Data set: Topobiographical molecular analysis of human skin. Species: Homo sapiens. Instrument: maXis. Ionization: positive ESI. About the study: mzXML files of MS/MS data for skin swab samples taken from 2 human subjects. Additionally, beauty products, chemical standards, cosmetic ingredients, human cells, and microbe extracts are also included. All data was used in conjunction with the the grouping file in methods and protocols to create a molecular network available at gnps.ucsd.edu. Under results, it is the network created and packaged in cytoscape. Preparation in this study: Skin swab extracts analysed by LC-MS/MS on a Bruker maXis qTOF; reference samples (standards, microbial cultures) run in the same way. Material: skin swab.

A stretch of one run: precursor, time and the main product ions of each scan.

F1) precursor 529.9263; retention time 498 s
mz         I
521.3559   999
521.8606   720
173.1532   579
522.3581   416
524.9075   322
115.1127   296
309.2049   279
251.1602   227
522.8460   219
367.2439   210
526.8668   206
235.0570   176
231.1974   167
249.0596   163
405.3205   154
247.0459   150
526.3688   150
307.1075   133

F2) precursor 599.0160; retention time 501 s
mz         I
592.9196   999
157.1221   747
589.9351   704
590.4366   556
590.9441   356
291.2138   322
524.8578   295
233.1726   269
365.1398   269
596.2360   261
264.1758   252
293.2216   252
105.0704   243
117.0886   243
215.1583   243
596.5250   235
493.2740   226
523.4392   226

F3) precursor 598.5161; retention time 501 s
mz         I
589.9365   999
590.4458   355
157.1197   301
592.4169   282
233.1742   225
415.8192   183
115.0790   172
524.3632   172
328.7629   160
117.0897   141
590.9470   141
591.4576   141
99.0771    134
215.1607   134
262.2053   126
527.3494   126
302.2058   114
342.2548   114

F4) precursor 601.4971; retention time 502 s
mz         I
598.4495   999
598.9530   896
599.4605   699
365.1379   455
589.9384   391
590.4379   377
592.4169   311
157.1227   287
599.9609   210
593.4144   202
590.9413   181
319.7461   175
215.1632   173
233.1756   157
429.2780   138
235.1564   133
293.2004   133
358.2723   125

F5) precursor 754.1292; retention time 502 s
mz         I
751.5747   999
752.0746   640
752.5758   338
173.1517   171
115.1115   65
117.0902   56
231.1947   50
743.0649   45
743.5618   43
387.2630   36
174.1553   31
175.1279   30
233.1740   28
746.5532   27
744.0634   26
272.2014   25
241.1960   24
365.1341   24

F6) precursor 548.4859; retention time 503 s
mz         I
539.9137   999
540.4147   633
542.3901   418
233.1749   306
540.9149   267
541.4219   232
299.2402   228
298.7403   207
337.0972   202
255.1543   164
117.0894   159
173.1546   159
231.2020   159
542.8919   155
510.8970   138
243.1740   133
405.3224   133
357.2751   125

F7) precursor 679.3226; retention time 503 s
mz         I
365.1363   999
337.1042   474
366.1389   261
338.1093   200
367.1411   94
365.0363   33
308.2704   32
173.1615   27
447.3087   27
364.9490   26
406.3036   26
262.1714   25
289.2247   25
337.1612   25
381.1143   25
139.9110   24
233.2286   24
677.5571   24

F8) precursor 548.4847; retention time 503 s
mz         I
539.9111   999
540.4135   611
542.3902   305
115.1114   250
173.1522   237
540.9185   222
542.8905   191
298.7379   162
231.1899   160
269.7167   151
541.4121   132
233.1738   127
243.1753   121
175.1329   116
327.7637   110
174.1598   101
356.7812   101
543.3945   101

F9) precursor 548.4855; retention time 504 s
mz         I
539.9132   999
540.4149   775
542.3925   448
173.1537   358
540.9174   334
542.8954   327
231.1956   288
269.7196   258
298.7407   182
115.1110   168
233.1708   120
543.3925   114
289.2383   108
327.7595   97
214.1564   94
117.0910   91
243.1762   86
510.8832   83

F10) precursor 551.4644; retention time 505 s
mz         I
548.4268   999
548.9272   980
539.9127   817
540.4144   774
542.3898   563
549.4295   556
173.1530   477
542.8920   296
115.1112   242
540.9156   234
233.1758   194
231.1959   176
214.1548   169
174.1574   165
269.7190   160
543.3953   155
243.1766   149
298.7380   127

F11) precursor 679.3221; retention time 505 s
mz         I
365.1347   999
337.1039   487
366.1371   267
338.1075   141
675.5262   81
676.5242   72
367.1426   58
660.4756   42
243.1823   34
425.3534   32
675.8312   30
677.5087   30
365.2149   29
283.2659   27
137.0939   26
173.1485   26
677.4727   26
125.0225   25

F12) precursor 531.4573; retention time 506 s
mz         I
173.1528   999
175.1317   735
233.1711   699
117.0900   634
115.1126   569
291.2122   374
407.3008   321
349.2595   300
231.1960   252
174.1555   244
483.3520   211
232.1850   179
292.2158   179
425.3080   162
521.8625   154
289.2422   134
466.3438   130
203.1671   122

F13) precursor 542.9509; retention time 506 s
mz         I
540.4144   999
173.1534   899
539.9105   868
231.1948   713
214.1536   572
269.7185   461
117.0909   411
233.1755   403
272.1971   350
243.1758   322
115.1118   254
270.2198   254
289.2349   242
298.7382   234
175.1320   224
405.3220   220
541.4103   201
174.1545   195

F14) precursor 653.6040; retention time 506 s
mz         I
337.1039   999
338.1065   304
599.4999   170
337.2714   149
618.5080   129
339.1155   96
600.4918   76
617.5117   76
214.1600   70
166.1260   52
340.2894   52
173.1143   48
298.7422   46
109.0631   44
161.1312   44
329.2493   44
651.4722   44
117.0636   42

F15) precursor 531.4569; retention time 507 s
mz         I
173.1533   999
233.1745   697
117.0905   555
115.1112   485
175.1326   466
291.2154   429
231.1951   240
407.3002   189
349.2574   149
234.1789   136
465.3448   89
523.3787   89
408.3029   86
309.2250   84
174.1550   76
367.2701   70
289.2383   66
350.2655   65

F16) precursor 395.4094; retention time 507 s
mz         I
145.1023   999
133.1020   841
107.0852   747
301.2870   645
173.1321   606
261.2613   566
275.2716   543
105.0690   535
241.1947   511
159.1143   496
91.0529    464
201.1656   464
95.0854    456
255.2118   456
199.1493   448
337.0953   417
393.3012   385
131.0846   378

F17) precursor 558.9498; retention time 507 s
mz         I
550.3764   999
553.9221   544
550.8781   353
173.1555   341
554.4233   288
337.0990   219
555.3887   195
551.3835   179
115.1091   154
555.9304   154
252.1713   138
289.2372   138
231.1981   122
538.4927   122
400.8118   118
551.8840   118
308.0958   114
117.0916   110

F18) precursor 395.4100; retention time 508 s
mz         I
159.1137   999
109.1043   816
111.1157   766
145.1021   749
123.1137   733
131.0860   733
117.0686   683
241.1918   649
143.0873   633
213.1665   599
105.0671   583
227.1837   583
201.1584   566
147.1203   516
161.1340   500
276.2811   483
157.1009   466
106.0714   433

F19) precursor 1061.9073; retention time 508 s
mz         I
173.1529   999
231.1959   768
289.2392   360
115.1114   250
347.2789   204
233.1738   159
174.1575   136
405.3209   128
159.1388   112
232.1994   102
175.1339   96
117.0906   92
191.1645   89
290.2403   81
349.2530   58
463.3623   54
291.2182   52
249.2072   50

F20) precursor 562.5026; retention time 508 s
mz         I
559.8941   999
559.3879   994
560.3608   669
553.9240   604
560.8667   570
554.4288   559
559.8845   530
551.3851   485
173.1522   365
558.8932   345
115.1108   280
347.2858   270
539.9163   270
562.5097   265
233.1761   210
550.3843   205
249.0606   195
551.8706   195

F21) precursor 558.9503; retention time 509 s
mz         I
550.3788   999
115.1112   458
550.8816   430
173.1542   389
553.9275   360
251.1639   313
231.1957   253
555.8917   228
305.0867   224
551.8875   221
551.3777   218
307.1027   209
551.8765   199
554.4297   199
193.0177   158
117.0899   149
540.4199   139
310.1970   130

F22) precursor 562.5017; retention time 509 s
mz         I
559.3899   999
559.8895   837
554.4313   605
560.3590   577
173.1534   496
553.9288   493
550.8751   490
551.3862   456
558.8868   329
551.8757   251
550.3766   245
231.1944   233
247.0497   227
560.8552   199
175.1346   195
115.1123   183
307.1044   180
251.1648   161

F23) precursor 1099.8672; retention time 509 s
mz         I
596.3770   999
433.3747   916
915.5543   916
195.1211   874
386.3372   874
526.4732   874
1080.6461  874
1085.0229  874
553.8961   833
234.1344   791
802.5264   791
972.1829   791

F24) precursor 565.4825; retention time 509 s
mz         I
562.9414   999
562.4423   757
562.3752   518
563.4432   484
540.4190   379
554.4321   342
539.9172   266
562.8726   260
554.9290   239
553.9227   230
561.8719   218
117.0914   197
231.1959   166
563.9526   148
232.2096   130
234.1770   118
543.4053   115
563.3696   109

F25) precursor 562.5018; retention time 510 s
mz         I
559.3904   999
559.8868   549
560.3755   486
560.8639   450
553.9304   429
231.1931   358
173.1538   343
550.8778   343
554.4310   271
115.1097   227
558.8965   206
551.3780   203
289.2394   191
551.8851   182
550.3687   149
554.9332   146
280.1887   125
338.2319   125

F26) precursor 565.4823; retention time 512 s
mz         I
562.4436   999
562.9430   999
562.3716   440
563.4467   437
553.9274   326
539.9072   309
554.9329   262
554.4271   223
542.3929   220
562.8704   214
231.1897   211
561.8659   198
563.9485   195
563.3758   182
540.4202   172
117.0871   147
115.1105   128
307.2453   128

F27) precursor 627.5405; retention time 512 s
mz         I
553.3825   999
618.9642   814
619.9568   708
283.2633   485
619.4564   485
157.1211   456
554.3877   397
158.1297   330
261.7194   320
206.1682   291
271.1465   271
595.4211   262
623.6037   262
279.2300   252
600.4578   252
97.1002    233
174.1206   233
175.1382   233

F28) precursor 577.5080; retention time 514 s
mz         I
569.4355   999
568.9367   629
569.9380   580
173.1543   492
539.9168   419
233.1736   371
570.4363   363
366.1340   347
337.1026   338
227.1955   330
571.9134   322
231.1985   314
399.3053   306
338.1173   298
540.4055   298
571.4115   258
269.7136   234
575.4292   234

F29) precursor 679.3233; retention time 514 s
mz         I
365.1354   999
337.1045   500
366.1389   321
338.1064   110
231.1911   41
233.1682   36
284.2660   36
337.1781   30
339.1104   30
299.7364   29
367.1446   29
676.9852   29
261.1087   27
336.1438   27
365.0140   27
330.2537   26
676.5611   26
214.1663   24

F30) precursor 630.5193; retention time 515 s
mz         I
627.9774   999
627.4709   694
619.4633   270
157.1217   231
628.4736   207
621.4368   192
618.9555   176
619.9628   138
215.1628   128
621.9373   126
628.9858   126
371.2496   103
233.1780   93
273.2084   93
115.0748   87
553.8882   85
429.2813   80
99.0784    78

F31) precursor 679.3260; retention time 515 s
mz         I
365.1367   999
337.1047   617
366.1371   256
338.1092   238
367.1385   90
662.6357   58
231.1928   47
173.1522   44
115.1112   43
283.2626   42
365.2184   36
597.3679   35
330.2427   34
649.4601   34
322.8846   33
365.0518   30
505.3983   30
269.7274   29

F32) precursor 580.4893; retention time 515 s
mz         I
577.9496   999
577.4489   935
568.9316   551
569.4345   512
578.4536   438
173.1517   235
571.4075   158
578.9490   157
571.9158   144
569.9333   141
117.0892   113
233.1742   113
231.1922   110
269.7163   108
175.1304   101
572.4106   97
327.7636   90
174.1602   88

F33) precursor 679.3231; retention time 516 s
mz         I
365.1340   999
337.1045   612
366.1386   305
338.1094   128
367.1442   44
676.6004   39
582.9316   36
677.4984   33
261.2081   28
475.8259   28
608.8174   28
284.2734   27
301.2165   27
185.0267   26
212.1806   26
367.2621   26
414.8282   26
677.4659   25

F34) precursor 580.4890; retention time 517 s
mz         I
577.4470   999
577.9481   972
578.4490   672
569.4355   405
173.1531   342
568.9319   335
571.4104   248
569.9373   197
571.9113   194
231.1953   185
578.9522   181
115.1119   147
298.7385   135
269.7201   110
272.1980   85
241.2004   82
572.4136   81
117.0903   79

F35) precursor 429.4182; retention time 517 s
mz         I
411.3620   999
157.0985   764
91.0529    558
107.0840   558
123.1166   558
175.1042   558
115.0524   485
105.0675   470
303.2813   456
215.1834   441
145.1037   411
93.0717    382
160.1183   382
96.0859    367
254.2039   367
295.0831   367
147.1203   353
208.1338   353

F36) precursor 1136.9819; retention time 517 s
mz         I
117.0883   999
582.3934   972
1119.8470  736
115.1122   605
200.8641   605
1125.4249  605
163.0347   578
539.4619   578
115.0801   526
173.1507   526
486.7863   526
175.9537   500
943.5817   500
1134.3199  500
231.1927   447

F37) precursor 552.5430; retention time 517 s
mz         I
173.1532   999
214.1534   695
243.1740   517
115.1107   388
231.1938   370
185.1338   360
535.4543   264
272.1968   208
174.1532   175
272.6978   166
371.2370   164
550.9091   164
289.2361   159
429.2833   159
301.2148   157
487.3236   147
117.0923   143
233.1726   131

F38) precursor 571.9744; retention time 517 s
mz         I
173.1529   999
568.9355   864
569.4333   693
231.1933   518
569.9429   468
115.1108   383
269.7210   378
272.1967   344
243.1748   332
289.2353   329
233.1750   306
214.1557   295
117.0901   269
270.2202   255
298.7423   235
175.1318   233
174.1541   222
570.4344   212

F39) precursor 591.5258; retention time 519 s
mz         I
588.4098   999
588.9120   810
583.4482   784
587.9139   698
579.8958   637
589.8960   594
589.4052   577
173.1541   491
582.9497   482
117.0894   439
580.3884   362
289.2355   353
115.1086   327
365.1326   310
249.0331   301
579.4046   301
352.7872   276
307.1016   267

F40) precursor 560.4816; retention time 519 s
mz         I
173.1528   999
117.0906   410
233.1736   400
175.1319   319
231.1953   288
115.1117   274
291.2167   207
407.2997   163
349.2581   155
234.1770   113
174.1558   111
523.3813   65
289.2377   65
465.3391   64
115.0745   51
203.1645   47
541.3931   47
367.2668   45

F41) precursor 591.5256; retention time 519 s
mz         I
588.9138   999
588.4099   916
589.4017   542
587.9062   502
582.9473   353
579.8987   231
173.1532   222
583.9485   219
569.4325   210
579.3944   210
280.1772   198
589.8773   177
365.1390   161
231.1944   158
583.4543   152
117.0912   143
580.3986   137
310.2000   134

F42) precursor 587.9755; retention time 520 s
mz         I
579.3991   999
579.8945   855
582.9430   581
173.1532   509
584.4036   463
580.4109   391
117.0903   319
174.1544   304
115.1100   266
231.1921   262
586.4295   262
280.1852   258
584.9007   224
337.1057   217
347.2786   205
251.1632   186
367.2405   182
585.4067   182

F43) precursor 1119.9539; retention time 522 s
mz         I
173.1533   999
231.1946   835
289.2378   426
347.2792   224
249.2096   210
115.1106   189
117.0901   127
232.1983   120
175.1347   98
291.2123   97
290.2423   92
349.2535   77
233.1727   75
831.5909   73
464.3539   64
307.2433   62
405.3232   59
407.3019   55

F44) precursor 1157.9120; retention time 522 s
mz         I
582.8978   999
1157.9266  711
255.0658   634
1141.8464  557
803.2810   519
973.2988   480
1141.7820  480
416.7902   461
243.9488   442
717.3388   442
158.9683   423
223.0966   423
427.2254   423
504.3304   384
507.7339   384
169.0448   365
365.1378   365
583.9159   365

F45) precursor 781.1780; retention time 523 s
mz         I
173.1538   999
115.1119   713
582.4101   619
117.0914   565
231.1968   550
175.1297   348
233.1743   348
772.0858   348
234.1801   302
583.4073   294
773.1190   286
779.5867   279
582.8998   263
779.5360   263
407.3026   255
775.5624   255
157.1213   248
562.4027   225

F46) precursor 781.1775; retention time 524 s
mz         I
173.1528   999
115.1123   662
117.0915   596
582.9050   578
231.2003   415
772.0797   361
582.4069   307
369.2645   301
503.3709   265
174.1557   229
583.4011   229
774.5814   229
175.1339   211
445.3179   211
779.5276   205
679.4699   199
773.0919   199
487.3103   193

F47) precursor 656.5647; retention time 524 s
mz         I
157.1213   999
582.9054   829
583.3983   729
647.9727   689
582.4037   619
648.4696   510
637.5313   450
651.4592   450
117.0915   390
233.1753   390
654.9677   360
339.2830   330
365.1360   330
348.7590   290
319.7519   270
584.4205   270
235.1851   260
601.5312   250

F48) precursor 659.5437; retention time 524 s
mz         I
656.9955   999
656.4958   560
657.4965   436
582.4027   370
319.7425   179
157.1231   174
264.1759   132
647.9910   130
648.9911   110
579.9256   108
582.9127   108
583.4091   105
215.1569   97
648.4775   88
591.3864   86
115.0747   75
298.7456   75
473.8459   75

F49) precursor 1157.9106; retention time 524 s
mz         I
235.0845   999
582.4062   999
261.1117   925
788.3007   925
199.0959   888
582.9459   888
616.6570   888
661.5084   851
579.9496   814
1027.3855  814
303.1674   777
582.8903   777
640.3315   777
582.4564   703
1141.8179  703

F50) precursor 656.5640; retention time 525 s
mz         I
648.4837   999
582.4032   800
650.4520   455
338.1055   448
582.8983   411
365.1310   396
157.1225   360
583.4122   360
647.9794   323
590.8801   316
273.2026   286
649.9964   286
654.8754   272
407.2968   264
95.8931    257
175.1304   257
648.9921   257
159.1361   242

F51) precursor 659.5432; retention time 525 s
mz         I
656.9924   999
656.4920   849
657.4948   544
648.4818   246
582.4017   220
157.1208   209
647.9683   202
582.9032   185
657.9963   171
650.4593   110
235.1696   106
650.9603   96
371.2323   94
117.0919   87
233.1745   84
495.2802   84
583.4208   84
583.8973   82

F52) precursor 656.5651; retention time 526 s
mz         I
647.9832   999
648.4846   674
157.1187   650
582.3966   603
115.0761   571
117.0897   492
648.9905   428
582.9073   404
293.2019   373
649.4867   357
215.1623   325
650.4554   325
235.1606   293
337.1033   285
338.1076   270
339.2906   270
262.7171   230
376.8374   230

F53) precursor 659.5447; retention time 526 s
mz         I
656.9929   999
656.4943   656
657.5000   496
157.1204   238
648.4821   126
647.9829   124
233.1775   103
291.2178   98
658.0063   96
582.9162   78
264.1808   77
290.7228   77
117.0907   75
115.0738   69
649.9916   64
429.2839   62
527.3476   62
656.1681   62

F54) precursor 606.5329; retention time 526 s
mz         I
597.9518   999
117.0922   613
173.1526   608
598.4568   608
600.4356   577
115.1110   500
598.9522   443
233.1761   432
269.7193   371
365.1358   309
327.7597   263
337.1097   242
385.8045   227
299.2457   221
301.2173   221
298.7363   211
175.1333   206
261.1065   206

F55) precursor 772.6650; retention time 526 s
mz         I
173.1534   999
298.7344   591
231.1961   557
115.1110   537
330.2395   483
356.7803   435
117.0927   401
233.1754   401
269.7206   319
175.1326   306
540.4308   299
582.9086   285
174.1563   279
337.1037   245
365.1444   245
289.2336   238
291.2157   231
347.2775   231

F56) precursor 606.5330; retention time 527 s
mz         I
597.9542   999
598.4550   901
173.1550   634
598.9567   480
600.4282   480
115.1119   441
233.1728   429
269.7159   328
298.7392   326
117.0905   323
231.1931   320
405.3209   283
600.9317   272
289.2403   216
365.1332   191
327.7613   174
174.1565   163
385.8076   143

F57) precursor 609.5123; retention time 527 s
mz         I
606.9684   999
606.4651   862
607.4703   642
597.9537   407
598.4545   369
173.1537   217
600.4324   215
600.9321   159
607.9698   150
115.1115   148
298.7366   117
117.0902   110
233.1748   78
347.2775   78
598.9587   77
231.1954   73
327.7585   73
214.1540   66

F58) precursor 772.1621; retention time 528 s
mz         I
173.1523   999
231.1946   789
115.1118   588
289.2358   397
327.7575   321
299.2382   316
347.2795   311
175.1312   301
115.0760   296
117.0894   296
232.1998   276
328.2679   271
429.2824   271
243.1699   266
291.2149   266
365.1364   266
251.1838   211
298.7330   206

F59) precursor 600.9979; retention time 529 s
mz         I
598.4563   999
173.1534   806
598.9591   591
231.1944   526
115.1117   513
597.9543   492
243.1746   321
233.1753   302
117.0910   263
269.7165   238
270.2187   216
174.1559   214
175.1316   207
405.3169   172
599.4557   170
232.1943   167
272.1986   164
289.2395   157

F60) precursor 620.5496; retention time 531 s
mz         I
617.9341   999
618.4383   735
617.4343   665
616.9290   500
611.9658   466
173.1528   413
608.9161   334
618.9326   305
117.0902   301
612.4702   281
289.2357   219
597.9631   215
241.2177   198
365.1281   186
609.4159   186
115.1115   177
609.9229   169
227.2018   144

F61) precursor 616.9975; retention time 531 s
mz         I
173.1518   999
115.1109   398
608.9205   388
613.9327   336
612.4715   312
269.7176   298
609.4260   298
613.4305   293
611.9666   289
608.4218   284
231.1967   270
241.2022   237
612.9729   213
310.2040   199
614.4312   199
425.3606   194
614.9550   194
233.1723   189

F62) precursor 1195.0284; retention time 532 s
mz         I
173.1518   999
748.3604   963
317.2079   928
611.4052   856
349.2567   821
1178.8832  821
101.0920   785
367.2087   749
612.4535   749
117.0926   714
786.0694   714
613.4274   678

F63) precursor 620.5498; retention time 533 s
mz         I
617.4312   999
617.9335   997
618.4327   585
612.4717   497
616.9310   423
611.9709   369
115.1113   349
173.1526   344
618.9391   242
597.9524   168
367.2538   164
612.9807   157
609.4177   135
608.9184   129
613.4792   127
405.3252   113
191.0204   111
296.2450   111

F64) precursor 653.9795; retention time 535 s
mz         I
611.4258   999
611.9242   894
337.1037   596
339.2888   555
612.4211   359
628.8879   295
621.5510   155
603.5385   152
593.9112   137
627.9245   137
628.3987   123
357.3013   120
117.0897   117
627.4179   114
612.9348   111
365.1399   102
629.4014   99
338.1126   96

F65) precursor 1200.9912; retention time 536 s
mz         I
1197.9224  999
1196.9070  771
1195.9316  752
1198.8850  445
1198.9279  297
1195.8905  277
1199.4875  257
611.4421   227
608.4103   218
611.9344   208
810.3688   208
842.3271   208
860.8466   208
173.1512   188
612.4235   188
618.9008   188
786.5547   188
967.8485   188

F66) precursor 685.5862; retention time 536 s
mz         I
611.4247   999
611.9205   824
612.4265   384
157.1226   209
117.0866   184
665.4651   184
683.5308   175
215.1609   171
612.9340   171
677.5059   166
683.8847   154
273.2063   145
666.4613   124
633.2076   119
247.0516   115
495.2589   115
121.0969   111
247.1704   111

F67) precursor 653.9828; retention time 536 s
mz         I
337.1053   999
611.4263   703
611.9290   529
612.4258   280
338.1065   193
629.3964   110
629.8865   99
628.8967   95
612.9294   72
651.3945   72
628.3895   68
652.3904   62
339.2922   58
628.4264   58
203.1079   56
234.1831   56
619.4045   56
627.8786   56

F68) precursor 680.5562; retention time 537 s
mz         I
365.1351   999
663.4516   569
337.1053   409
551.3273   366
664.4551   362
366.1404   334
495.2643   324
611.4232   272
607.3896   210
611.9272   191
552.3301   159
496.2720   156
608.3912   126
338.1052   121
439.2065   85
612.4161   83
665.4550   83
612.9258   67

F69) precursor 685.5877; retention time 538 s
mz         I
157.1221   999
611.9241   437
677.5025   427
611.4319   406
677.0032   349
612.9289   317
612.4168   307
683.5065   276
117.0906   239
429.2912   213
619.9105   213
115.0752   208
683.8956   208
365.1351   203
553.3278   203
678.0015   203
665.4595   193
609.4058   177

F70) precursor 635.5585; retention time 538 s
mz         I
626.9719   999
598.4669   472
627.4866   417
269.7227   318
233.1725   307
173.1535   285
298.7476   269
231.2000   253
597.9587   247
270.2149   231
629.4603   231
115.1099   214
339.2855   214
413.3761   198
601.4833   176
197.0866   170
627.9784   170
633.4494   170

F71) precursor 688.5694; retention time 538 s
mz         I
686.0144   999
686.5167   816
685.5145   762
686.4361   518
685.4332   497
611.4153   246
157.1205   199
677.5011   176
611.9246   174
687.0191   156
677.9960   142
677.0085   118
686.6379   102
348.7700   97
117.0888   86
679.4801   86
647.8798   84
158.1271   79

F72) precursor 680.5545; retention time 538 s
mz         I
365.1359   999
663.4561   587
337.1039   569
383.1413   384
664.4612   368
439.2010   346
366.1414   312
327.0780   302
495.2632   167
611.9235   151
440.2085   138
338.1071   135
665.4591   128
384.1484   115
385.1486   115
328.0772   110
607.3895   105
251.0448   97

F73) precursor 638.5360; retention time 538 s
mz         I
635.9894   999
636.4899   893
635.4894   798
627.4707   385
173.1543   362
636.9966   233
115.1110   219
272.1916   194
117.0910   192
627.9809   187
611.4266   182
629.4576   150
629.9407   148
626.9735   145
233.1728   122
485.3427   104
243.1792   99
330.2388   95

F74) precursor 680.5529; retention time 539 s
mz         I
365.1355   999
337.1046   436
663.4539   433
383.1388   377
366.1399   259
664.4587   246
338.1064   191
439.2035   177
327.0763   172
495.2682   79
665.4606   78
367.1449   70
440.2036   55
175.1288   54
328.0791   52
384.1423   48
215.1629   46
251.0431   46
